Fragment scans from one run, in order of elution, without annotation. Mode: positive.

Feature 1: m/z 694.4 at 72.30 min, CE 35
High, 30-100% at m/z 335.1, 353.4, 367.2, 395.5, 488.6, 497.2, 505.6, 516.5, 522.5, 584.9, 620.8, 635.4, 647.9, 675.3, 676.1, 677.6.
Mid, 5-30% at m/z 261.5, 339.4, 375.2, 443.9, 503.3, 576.5, 592.5, 605.5, 614.1, 634.0, 653.4, 658.3.

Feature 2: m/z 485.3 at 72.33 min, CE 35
High, 30-100% at m/z 232.0, 293.4, 295.2, 393.5, 466.2, 467.3.
Mid, 5-30% at m/z 183.9, 202.9, 209.2, 231.3, 238.0, 239.3, 265.4, 267.2, 279.4, 309.1, 314.1, 319.3, 353.3, 363.1, 369.7, 371.1, 383.2, 389.4, 411.2, 413.4, 439.6, 476.8.

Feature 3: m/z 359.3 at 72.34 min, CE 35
High, 30-100% at m/z 341.2.
Mid, 5-30% at m/z 251.2, 265.2, 323.3.
Low, 0-5% at m/z 110.9, 121.0, 136.8, 144.0, 158.9, 175.0, 190.9, 197.1, 211.1, 219.0, 247.3, 249.7, 269.0, 277.7, 298.2, 299.2, 305.6, 310.0, 313.1, 315.2, 316.4, 317.4, 342.3, 350.2.

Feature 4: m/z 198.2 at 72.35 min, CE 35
High, 30-100% at m/z 68.9, 80.9, 82.9, 92.9, 95.0, 96.9, 100.0, 106.9, 111.0, 120.9.
Mid, 5-30% at m/z 66.9, 70.9, 71.9, 78.9, 82.1, 85.9, 95.8, 109.0, 114.0, 123.0, 124.9, 128.0, 135.0, 139.0, 142.1, 156.1, 163.1, 180.1.

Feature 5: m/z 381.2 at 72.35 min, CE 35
High, 30-100% at m/z 363.2.
Mid, 5-30% at m/z 364.2.
Low, 0-5% at m/z 173.1, 175.2, 188.1, 193.1, 195.0, 209.2, 253.0, 283.3, 291.3, 293.2, 295.2, 305.3, 307.3, 308.4, 319.0, 321.0, 323.0, 335.0, 343.9, 345.3, 353.3, 357.5, 359.3, 372.1.

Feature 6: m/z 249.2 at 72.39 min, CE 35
High, 30-100% at m/z 114.9, 173.0.
Mid, 5-30% at m/z 100.9, 116.9, 174.8, 231.0.
Low, 0-5% at m/z 94.9, 123.1, 133.0, 135.1, 179.2, 187.0, 189.0, 191.0, 193.2, 203.0, 205.3, 207.1, 208.1, 212.9, 219.4, 221.3.

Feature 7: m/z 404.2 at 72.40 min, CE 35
High, 30-100% at m/z 386.5, 387.2.
Mid, 5-30% at m/z 337.2, 340.7, 341.4, 355.3.
Low, 0-5% at m/z 135.0, 149.1, 189.0, 211.1, 281.0, 356.2, 358.2, 359.0, 367.2, 368.5, 369.3, 373.0, 385.4.

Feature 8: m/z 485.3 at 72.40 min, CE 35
High, 30-100% at m/z 173.2, 179.2, 241.1, 273.3, 291.1, 298.1, 299.3, 300.3, 311.3, 313.5, 323.2, 324.9, 351.2, 359.5, 361.6, 415.8, 424.8, 427.2, 433.3, 439.4, 454.7, 465.7, 466.9, 467.5, 468.1.
Mid, 5-30% at m/z 414.9, 436.4, 438.3.

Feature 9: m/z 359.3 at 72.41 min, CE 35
High, 30-100% at m/z 341.3.
Mid, 5-30% at m/z 251.2, 265.2, 277.9, 313.1, 323.1.
Low, 0-5% at m/z 120.9, 131.1, 133.2, 151.0, 196.2, 210.9, 218.1, 224.9, 233.2, 235.1, 247.1, 255.1, 261.2, 271.0, 287.2, 315.7, 318.2, 323.9, 331.3, 342.3, 344.3, 350.7.

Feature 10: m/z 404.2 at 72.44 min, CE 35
High, 30-100% at m/z 387.0.
Mid, 5-30% at m/z 341.3, 355.2.
Low, 0-5% at m/z 136.9, 281.1, 337.3, 343.2, 358.4, 369.2, 372.0, 395.3.

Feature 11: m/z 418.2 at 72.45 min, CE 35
High, 30-100% at m/z 387.2.
Mid, 5-30% at m/z 281.1, 369.2.
Low, 0-5% at m/z 263.1, 267.0, 355.1, 382.3, 399.6, 400.4.

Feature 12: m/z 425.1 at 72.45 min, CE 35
High, 30-100% at m/z 304.3, 365.4, 407.2.
Mid, 5-30% at m/z 234.9, 237.2, 253.0, 261.2, 267.2, 268.2, 281.1, 282.1, 293.2, 294.1, 295.3, 305.5, 326.4, 331.1, 350.4, 351.4, 367.2, 378.8, 381.8, 388.6, 389.3, 406.2.
Low, 0-5% at m/z 255.1, 344.1, 402.9.

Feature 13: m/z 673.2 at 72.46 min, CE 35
High, 30-100% at m/z 415.6, 474.2, 613.1, 617.0, 654.9.
Mid, 5-30% at m/z 249.2, 285.0, 316.3, 352.8, 380.7, 439.1, 445.4, 453.5, 473.5, 512.4, 538.6, 540.6, 543.1, 550.7, 555.7, 568.0, 591.4, 598.5, 615.3, 637.2, 638.3, 655.6, 664.2.

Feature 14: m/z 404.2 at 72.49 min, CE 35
High, 30-100% at m/z 387.0.
Mid, 5-30% at m/z 355.2.
Low, 0-5% at m/z 337.1, 341.2, 369.0, 385.8.

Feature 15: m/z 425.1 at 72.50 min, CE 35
High, 30-100% at m/z 304.3, 406.5, 407.4.
Mid, 5-30% at m/z 157.5, 171.1, 213.3, 232.7, 251.0, 277.2, 291.0, 303.1, 306.7, 319.6, 326.5, 353.5, 365.3, 367.1, 379.0, 381.3, 383.5, 388.2, 389.5.
Low, 0-5% at m/z 172.1, 281.4, 315.1, 337.3, 394.0, 408.5.

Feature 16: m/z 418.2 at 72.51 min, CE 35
High, 30-100% at m/z 387.1.
Mid, 5-30% at m/z 281.1, 369.1.
Low, 0-5% at m/z 263.2, 264.9, 267.0, 400.5.

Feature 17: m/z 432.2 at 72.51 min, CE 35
High, 30-100% at m/z 387.1.
Mid, 5-30% at m/z 281.0, 369.0.
Low, 0-5% at m/z 126.9, 263.1, 265.1, 266.9, 285.3, 414.3.

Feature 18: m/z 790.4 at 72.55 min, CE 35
High, 30-100% at m/z 363.0, 386.9, 439.5, 457.2, 459.0, 515.6, 549.3, 565.5, 575.3, 587.4, 627.7, 632.2, 645.1, 646.1, 686.8, 771.0.
Mid, 5-30% at m/z 267.0, 539.2, 560.9, 664.3, 696.3, 699.9, 771.7.

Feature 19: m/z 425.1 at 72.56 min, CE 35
High, 30-100% at m/z 304.4, 406.2, 407.3.
Mid, 5-30% at m/z 156.8, 167.1, 198.9, 200.2, 229.1, 237.1, 239.0, 267.3, 294.0, 295.3, 305.2, 314.2, 324.4, 358.2, 367.3, 377.4, 379.4, 381.0, 383.1, 388.3, 416.3.
Low, 0-5% at m/z 180.1, 182.2, 204.2, 311.2.

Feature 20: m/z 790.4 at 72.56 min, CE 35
High, 30-100% at m/z 342.1, 379.2, 404.1, 442.2, 755.4, 773.3, 774.5.
Mid, 5-30% at m/z 462.2, 487.0, 488.1, 503.3, 515.3, 551.3, 555.3, 607.1, 610.4, 628.9, 630.6, 661.6, 678.9, 701.7, 710.9, 726.7, 748.0, 750.4, 759.7, 760.6, 772.4.

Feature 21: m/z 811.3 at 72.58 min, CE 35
High, 30-100% at m/z 425.2, 524.1, 648.8, 750.4, 752.2, 764.6, 775.0, 780.2, 793.0.
Mid, 5-30% at m/z 300.0, 392.2, 403.8, 407.2, 411.3, 488.9, 517.5, 532.3, 587.7, 597.1, 617.7, 707.6, 729.2, 751.3, 765.6, 767.2, 792.3.

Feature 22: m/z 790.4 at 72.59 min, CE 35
High, 30-100% at m/z 309.2, 404.2, 409.3, 421.1, 457.3, 479.2, 487.2, 594.5, 640.0, 646.0, 656.4, 657.9, 668.0, 670.1, 671.3, 745.9, 748.9, 753.8, 758.3, 771.9, 772.7, 773.6.
Mid, 5-30% at m/z 278.2, 313.4, 532.4, 627.1, 684.3, 727.2.

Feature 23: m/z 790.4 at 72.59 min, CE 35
High, 30-100% at m/z 269.1, 385.2, 556.2, 653.4, 747.5, 773.1, 790.6.
Mid, 5-30% at m/z 309.1, 359.5, 409.5, 499.7, 513.2, 520.4, 527.1, 576.4, 592.2, 645.7, 674.9, 691.0, 701.5, 717.4, 726.7, 732.7, 734.5, 745.0, 774.5.

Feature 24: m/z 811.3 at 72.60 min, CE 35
High, 30-100% at m/z 424.1, 690.6, 711.3, 764.4, 767.2.
Mid, 5-30% at m/z 357.3, 375.3, 406.5, 483.3, 535.3, 565.5, 589.7, 681.1, 721.4, 748.9, 763.6, 765.2, 769.3, 780.1, 792.3, 793.1, 794.0, 795.3.

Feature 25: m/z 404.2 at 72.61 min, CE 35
High, 30-100% at m/z 387.9.
Low, 0-5% at m/z 345.1, 358.9, 369.0, 370.1.

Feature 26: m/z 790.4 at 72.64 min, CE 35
High, 30-100% at m/z 387.2, 404.0, 536.5, 623.0, 743.5, 771.3, 787.0.
Mid, 5-30% at m/z 285.2, 304.1, 355.6, 392.4, 445.6, 484.4, 486.2, 499.4, 543.4, 569.2, 583.4, 591.6, 604.6, 610.2, 618.5, 631.7, 650.1, 677.1, 711.6, 712.7, 772.1.

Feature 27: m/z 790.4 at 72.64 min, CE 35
High, 30-100% at m/z 405.4, 567.3, 628.5, 670.9, 679.4, 713.9, 732.8, 747.3, 773.6.
Mid, 5-30% at m/z 233.0, 267.2, 378.3, 388.3, 486.0, 522.6, 537.1, 592.2, 618.9, 678.5, 720.6, 774.2.

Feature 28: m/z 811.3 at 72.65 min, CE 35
High, 30-100% at m/z 309.2, 757.6, 764.6, 765.4, 766.2, 774.8, 776.7.
Mid, 5-30% at m/z 417.6, 425.3, 471.1, 486.0, 504.6, 527.3, 577.0, 601.2, 623.4, 639.7, 667.4, 792.7.

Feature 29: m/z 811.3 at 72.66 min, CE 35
High, 30-100% at m/z 425.3, 523.3, 533.6, 637.4, 639.3, 737.6, 744.2, 793.6.
Mid, 5-30% at m/z 285.0, 324.0, 426.0, 488.2, 515.3, 518.5, 537.3, 554.4, 586.4, 597.1, 621.5, 631.5, 647.3, 709.7, 765.4, 784.8, 785.5.

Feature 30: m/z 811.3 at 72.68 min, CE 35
High, 30-100% at m/z 295.5, 425.3, 455.3, 493.4, 570.3, 614.6, 648.5, 649.5, 666.6, 686.2, 749.3, 752.7, 765.5, 775.5, 793.9, 794.6, 795.4.
Mid, 5-30% at m/z 403.3, 407.7, 423.1, 459.0, 651.2, 706.4, 710.2, 739.6, 768.5, 781.2, 793.2.

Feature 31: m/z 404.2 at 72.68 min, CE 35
High, 30-100% at m/z 388.0.
Low, 0-5% at m/z 370.2.

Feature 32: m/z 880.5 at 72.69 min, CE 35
High, 30-100% at m/z 426.0, 732.8, 764.4, 781.1, 802.1, 849.5, 862.1.
Mid, 5-30% at m/z 495.9, 570.4, 577.8, 585.3, 591.2, 681.4, 724.3, 735.6, 768.4, 818.5, 844.0.

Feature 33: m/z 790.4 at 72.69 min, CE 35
High, 30-100% at m/z 630.4, 689.6.
Mid, 5-30% at m/z 352.3, 465.2, 588.7, 591.4, 647.3, 698.0, 720.3, 760.5, 773.5, 774.2, 774.8.
Low, 0-5% at m/z 429.2.

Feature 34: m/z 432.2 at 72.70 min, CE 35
High, 30-100% at m/z 387.1.
Mid, 5-30% at m/z 267.1, 281.0, 369.2.
Low, 0-5% at m/z 263.1, 265.1, 414.4.

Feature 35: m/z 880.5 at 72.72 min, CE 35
High, 30-100% at m/z 365.3, 367.5, 390.1, 428.7, 494.0, 551.3, 569.4, 718.2, 735.5, 836.2, 862.1.
Mid, 5-30% at m/z 599.1, 782.9.

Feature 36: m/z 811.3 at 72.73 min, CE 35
High, 30-100% at m/z 276.0, 296.4, 311.4, 365.2, 371.4, 426.4, 478.3, 492.3, 507.5, 575.3, 610.5, 637.2, 666.2, 721.7, 737.6, 766.0, 781.4, 794.6.
Mid, 5-30% at m/z 410.2, 422.0, 425.3, 521.0, 650.6, 693.1, 744.6, 751.5, 775.8, 784.1.

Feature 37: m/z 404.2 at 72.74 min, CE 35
High, 30-100% at m/z 388.2.
Mid, 5-30% at m/z 387.4.
Low, 0-5% at m/z 309.8, 314.8, 342.6, 370.2.

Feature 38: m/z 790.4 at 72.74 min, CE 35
High, 30-100% at m/z 388.4, 422.4, 630.6, 760.0, 761.9, 774.5.
Mid, 5-30% at m/z 333.5, 435.3, 511.1, 532.4, 536.5, 558.1, 614.1, 617.1, 626.5, 668.4, 732.1, 764.9, 768.1, 773.5.

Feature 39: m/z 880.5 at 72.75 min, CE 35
High, 30-100% at m/z 569.1, 570.6, 604.2, 651.5, 717.7, 769.6.
Mid, 5-30% at m/z 715.0, 836.4, 849.6, 862.9.

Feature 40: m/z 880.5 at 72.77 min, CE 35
High, 30-100% at m/z 427.5, 441.4, 467.1, 476.2, 511.1, 585.3, 675.5, 699.8, 700.8, 707.4, 760.6, 847.8.
Mid, 5-30% at m/z 375.0, 482.4, 739.7, 761.6, 844.4.

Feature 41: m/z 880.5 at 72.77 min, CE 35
High, 30-100% at m/z 588.3, 591.3, 635.6, 714.7, 808.9.
Mid, 5-30% at m/z 374.9, 547.3, 570.3, 632.5, 695.3, 718.3, 745.3, 779.4, 836.4, 849.5, 854.0, 863.4.

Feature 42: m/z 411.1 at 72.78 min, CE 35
High, 30-100% at m/z 290.3, 392.2, 393.2.
Mid, 5-30% at m/z 231.0, 249.2, 281.4, 291.2, 293.0, 351.4, 367.3, 369.2, 370.5, 374.4, 375.1, 383.2.
Low, 0-5% at m/z 176.3, 253.1, 269.4, 271.1, 285.1, 289.1, 312.0, 315.6, 317.3, 349.2, 350.1, 357.1, 372.0.

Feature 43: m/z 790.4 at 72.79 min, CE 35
High, 30-100% at m/z 305.5, 441.8, 614.3, 630.5, 671.7, 688.9, 703.0, 711.2.
Mid, 5-30% at m/z 370.0, 384.2, 397.3, 422.5, 444.2, 527.1, 592.2, 616.1, 627.4, 657.8, 668.0, 691.2, 734.7, 748.8, 775.3, 781.9.

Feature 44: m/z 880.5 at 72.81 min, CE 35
High, 30-100% at m/z 253.9, 411.7, 438.2, 472.9, 502.8, 509.3, 513.0, 552.3, 576.1, 709.6, 796.9, 801.4, 823.5, 862.5, 863.3.
Mid, 5-30% at m/z 770.6.

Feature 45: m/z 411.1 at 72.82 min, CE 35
High, 30-100% at m/z 290.2, 374.7, 392.6, 393.4.
Mid, 5-30% at m/z 145.1, 187.1, 196.9, 216.7, 226.0, 231.0, 248.8, 253.1, 277.2, 331.6, 353.4, 367.4, 370.2.
Low, 0-5% at m/z 163.0, 210.9, 212.9, 223.1, 291.2, 293.2, 297.3, 318.4, 356.8, 366.1, 378.4.

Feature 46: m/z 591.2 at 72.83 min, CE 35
High, 30-100% at m/z 249.0, 309.3, 392.7, 410.8, 572.7.
Mid, 5-30% at m/z 204.0, 226.1, 231.0, 261.3, 335.2, 339.1, 347.2, 374.9, 389.0, 397.3, 400.9, 415.3, 420.4, 446.7, 470.5, 484.8, 491.5, 493.3, 509.4, 531.2, 533.4, 554.5, 582.8.

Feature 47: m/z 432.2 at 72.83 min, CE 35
High, 30-100% at m/z 387.1.
Mid, 5-30% at m/z 266.9, 281.1, 369.2.
Low, 0-5% at m/z 127.0, 263.1, 265.2, 414.3.

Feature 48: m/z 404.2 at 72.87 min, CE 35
High, 30-100% at m/z 387.0.
Low, 0-5% at m/z 267.0, 281.0, 369.2.

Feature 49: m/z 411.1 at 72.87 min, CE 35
High, 30-100% at m/z 392.9.
Mid, 5-30% at m/z 230.9, 249.0, 290.3, 374.7.
Low, 0-5% at m/z 126.9, 142.1, 157.2, 159.0, 163.1, 169.2, 213.3, 228.2, 246.1, 253.1, 270.1, 289.2, 320.1, 332.8, 333.5, 336.4, 338.8, 350.6, 353.3, 364.7, 370.3, 375.5, 381.2.

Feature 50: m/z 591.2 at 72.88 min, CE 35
High, 30-100% at m/z 230.9, 248.5, 249.1, 309.3, 375.0, 410.7, 572.5, 573.1.
Mid, 5-30% at m/z 237.2, 245.1, 254.3, 278.0, 313.4, 322.1, 327.5, 356.8, 393.0, 399.3, 444.3, 448.8, 503.1, 513.0, 531.3, 555.1, 562.8, 567.4, 576.1, 587.1.

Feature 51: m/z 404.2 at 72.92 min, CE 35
High, 30-100% at m/z 387.1.
Mid, 5-30% at m/z 386.5.
Low, 0-5% at m/z 281.0, 369.2.

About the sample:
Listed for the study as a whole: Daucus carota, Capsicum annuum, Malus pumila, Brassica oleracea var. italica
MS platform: LTQ-FT (Thermo Fisher Scientific)
This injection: isolate: KDRI2022_SE62_KP008; organism: Capsicum annuum; tissue: fruit
Project: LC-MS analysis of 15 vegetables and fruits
